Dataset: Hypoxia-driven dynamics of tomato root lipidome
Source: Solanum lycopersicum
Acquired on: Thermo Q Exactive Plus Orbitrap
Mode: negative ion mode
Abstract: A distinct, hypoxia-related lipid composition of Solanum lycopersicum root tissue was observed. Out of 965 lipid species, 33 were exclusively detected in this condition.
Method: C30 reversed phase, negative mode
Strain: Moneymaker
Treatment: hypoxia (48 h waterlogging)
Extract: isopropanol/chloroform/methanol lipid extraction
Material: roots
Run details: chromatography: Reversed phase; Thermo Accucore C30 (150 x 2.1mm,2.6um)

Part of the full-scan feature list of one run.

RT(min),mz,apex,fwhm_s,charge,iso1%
15.74,258.901,6.4e4,9,-,-
15.81,248.960,7.9e4,29,-,-
15.84,146.922,3.1e5,51,-,-
15.84,180.973,8.0e4,43,-,-
15.86,479.374,1.1e5,13,1,39
15.90,551.199,1.2e5,57,-,-
15.92,173.925,9.2e4,86,-,-
15.92,158.967,5.9e4,17,-,-
15.93,547.362,5.4e5,22,1,37
15.95,989.642,3.1e5,10,1,49
15.95,127.039,7.9e4,24,-,-
15.98,812.545,6.2e5,14,1,46
15.98,690.508,3.4e5,9,1,45
15.98,593.352,2.1e5,13,1,46
16.01,749.534,3.5e5,11,1,41
16.01,597.189,2.0e5,20,-,-
16.01,216.879,1.6e5,24,-,-
16.01,101.940,9.0e4,14,-,-
16.03,101.932,4.6e5,15,1,5
16.03,142.928,4.4e5,17,-,-
16.03,145.930,3.4e5,14,-,-
16.03,130.928,3.1e5,13,-,-
16.03,160.978,2.0e5,14,-,-
16.03,160.917,1.8e5,14,-,-
16.03,342.855,1.7e5,18,-,-
16.03,112.981,1.6e5,21,-,-
16.03,128.927,1.1e5,11,-,-
16.03,115.924,1.1e5,14,-,-
16.03,228.905,8.4e4,18,-,-
16.03,407.169,8.4e4,15,-,-
16.03,156.894,8.1e4,20,-,-
16.03,198.864,8.0e4,11,-,-
16.03,116.931,7.9e4,14,-,-
16.03,115.960,7.7e4,16,-,-
16.03,115.923,7.2e4,14,-,-
16.03,159.040,6.9e4,16,-,-
16.03,115.941,5.9e4,14,-,-
16.06,133.922,6.1e5,15,1,9
16.06,159.978,5.9e5,15,-,-
16.06,113.988,5.7e5,79,-,-
16.06,114.933,4.8e5,14,-,-
16.06,134.893,4.1e5,11,-,-
16.06,259.901,2.9e5,10,-,-
16.06,199.850,2.5e5,10,-,-
16.06,673.482,2.2e5,21,1,40
16.06,226.978,2.1e5,14,-,-
16.06,303.899,2.0e5,10,1,27
16.06,131.914,1.9e5,18,1,13
16.06,136.890,1.6e5,8,-,-
16.06,134.921,1.6e5,10,-,-
16.06,336.856,1.5e5,10,-,-
16.06,201.858,1.4e5,10,-,-
16.06,118.935,1.4e5,15,-,-
16.06,176.912,1.4e5,6,-,-
16.06,102.931,1.3e5,13,-,-
16.06,101.923,1.3e5,14,-,-
16.06,213.910,1.3e5,14,-,-
16.06,256.906,1.2e5,10,-,-
16.06,158.981,1.2e5,11,-,-
16.06,158.967,1.0e5,18,-,-
16.06,158.969,9.8e4,13,-,-
16.06,159.893,8.8e4,19,-,-
16.06,160.990,8.4e4,12,-,-
16.06,194.035,8.3e4,344,-,-
16.06,260.899,7.8e4,8,-,-
16.06,333.856,7.8e4,11,-,-
16.06,160.934,7.6e4,14,-,-
16.06,330.857,7.2e4,11,-,-
16.06,274.896,7.1e4,10,-,-
16.06,629.126,6.7e4,13,1,37
16.06,335.856,6.6e4,10,-,-
16.06,261.914,6.3e4,18,-,-
16.06,340.860,6.1e4,28,-,-
16.06,146.938,5.9e4,11,-,-
16.09,643.179,2.8e5,13,1,48
16.09,112.945,1.2e5,12,-,-
16.09,770.571,1.1e5,10,-,-
16.09,437.206,1.0e5,17,1,22
16.09,160.892,9.6e4,21,-,-
16.09,210.916,8.6e4,11,-,-
16.09,115.915,8.4e4,10,-,-
16.09,334.855,7.5e4,11,-,-
16.09,157.900,7.4e4,13,-,-
16.09,184.889,7.4e4,20,-,-
16.09,112.998,7.3e4,25,-,-
16.09,115.879,7.1e4,13,-,-
16.09,158.908,6.9e4,17,-,-
16.09,119.923,6.5e4,13,-,-
16.09,583.136,6.3e4,13,-,-
16.11,112.980,1.8e5,31,-,-
16.11,598.191,7.3e4,20,1,25
16.11,144.959,6.3e4,15,-,-
16.11,161.893,6.2e4,17,-,-
16.14,792.576,4.4e5,11,1,46
16.14,113.023,1.8e5,34,-,-
16.17,754.540,2.2e5,13,1,45
16.17,756.554,9.9e4,14,1,47
16.19,677.584,8.9e4,12,-,-
16.22,775.550,6.7e4,15,1,47
16.25,951.626,8.8e4,12,1,57
16.27,814.560,1.6e5,11,1,44
16.27,979.522,6.0e4,11,1,57
16.29,856.608,2.7e5,15,1,54
16.31,596.526,9.5e4,11,1,40
16.31,367.358,9.1e4,9,-,-
16.31,413.364,6.5e4,11,1,41
16.33,652.514,4.5e5,11,1,44
16.33,581.527,2.4e5,9,1,36
16.33,583.473,9.2e4,21,1,46
16.33,585.453,8.2e4,16,1,45
16.35,698.504,1.8e5,12,-,-
16.35,113.024,1.3e5,13,-,-
16.35,649.514,8.5e4,9,1,37
16.35,112.998,6.9e4,4,-,-
16.36,989.642,4.7e5,10,1,61
16.36,813.576,1.1e5,10,-,-
16.36,695.504,6.0e4,6,1,65
16.38,112.980,1.3e5,17,-,-
16.40,863.566,2.9e5,10,1,56
16.40,112.945,1.1e5,6,-,-
16.41,146.922,3.2e5,41,-,-
16.41,580.495,6.9e4,11,1,34
16.43,248.960,8.4e4,31,-,-
16.48,623.505,2.2e5,11,1,45
16.48,977.642,1.2e5,14,1,66
16.48,112.998,7.7e4,16,-,-
16.53,661.506,9.7e4,8,1,34
16.53,705.512,9.7e4,9,-,-
16.53,384.263,8.8e4,41,-,-
16.53,115.915,7.8e4,8,-,-
16.53,839.589,7.4e4,11,-,-
16.55,341.857,2.1e5,17,-,-
16.55,343.852,7.4e4,20,1,32
16.55,332.827,6.7e4,21,-,-
16.58,136.890,2.2e5,21,-,-
16.58,158.981,1.1e5,20,-,-
16.58,115.878,6.5e4,13,-,-
16.61,259.901,3.0e5,19,-,-
16.61,201.858,2.0e5,18,-,-
16.61,779.605,7.2e4,11,1,54
16.64,342.855,2.6e5,20,-,-
16.64,158.969,1.1e5,15,-,-
16.64,260.899,1.0e5,14,-,-
16.64,340.860,8.1e4,19,-,-
16.66,475.379,2.1e5,10,1,31
16.66,115.915,9.7e4,14,-,-
16.66,127.039,8.7e4,25,-,-
16.69,112.980,1.7e5,43,-,-
16.69,814.606,1.7e5,10,1,42
16.69,158.967,1.2e5,44,-,-
16.69,788.544,1.1e5,10,-,-
16.72,749.534,5.1e5,13,1,41
16.72,226.978,2.1e5,15,-,-
16.72,274.896,1.1e5,16,-,-
16.72,115.916,8.6e4,10,-,-
16.72,116.924,8.3e4,46,-,-
16.72,687.497,7.6e4,43,1,46
16.72,112.998,7.5e4,8,-,-
16.74,699.498,2.3e5,58,1,40
16.74,115.923,1.1e5,67,-,-
16.74,333.856,1.0e5,18,-,-
16.74,547.362,7.2e4,11,-,-
16.74,116.931,7.2e4,27,-,-
16.74,113.025,6.1e4,15,-,-
16.77,112.944,1.3e5,22,-,-
16.77,704.524,1.0e5,11,1,52
16.80,642.547,6.4e4,16,1,49
16.85,956.675,2.7e5,11,1,70
16.85,738.508,6.1e4,11,1,36
16.88,425.400,6.2e4,13,-,-
16.90,768.555,4.1e5,13,1,57
16.90,930.660,8.9e4,13,1,55
16.90,891.469,8.3e4,13,1,66
16.93,521.340,1.1e5,16,1,50
16.96,643.179,3.2e5,64,1,55
16.96,775.550,9.9e4,14,1,39
16.96,127.039,8.8e4,45,-,-
16.96,806.592,6.0e4,11,1,46
17.01,529.426,2.3e5,11,1,39
17.01,158.981,1.3e5,32,-,-
17.01,112.946,1.2e5,24,-,-
17.04,114.933,5.2e5,48,-,-
17.04,130.928,2.9e5,13,-,-
17.04,115.915,8.8e4,26,-,-
17.06,144.916,6.1e4,21,-,-
17.09,844.608,5.3e5,13,1,52
17.09,589.484,9.2e4,13,1,45
17.12,826.561,2.0e5,15,1,39
17.12,784.541,1.5e5,13,1,51
17.12,670.563,1.2e5,13,1,34
17.12,738.550,9.7e4,13,1,36
17.12,953.528,7.9e4,10,1,75
17.17,598.542,3.6e5,11,1,38
17.17,712.520,1.9e5,13,1,64
17.20,856.608,5.1e5,11,1,52
17.20,130.928,2.7e5,11,-,-
17.20,666.529,1.7e5,11,1,47
17.20,770.570,7.4e4,13,1,43
17.23,832.608,5.1e5,13,1,50
17.23,756.555,3.5e5,11,1,60
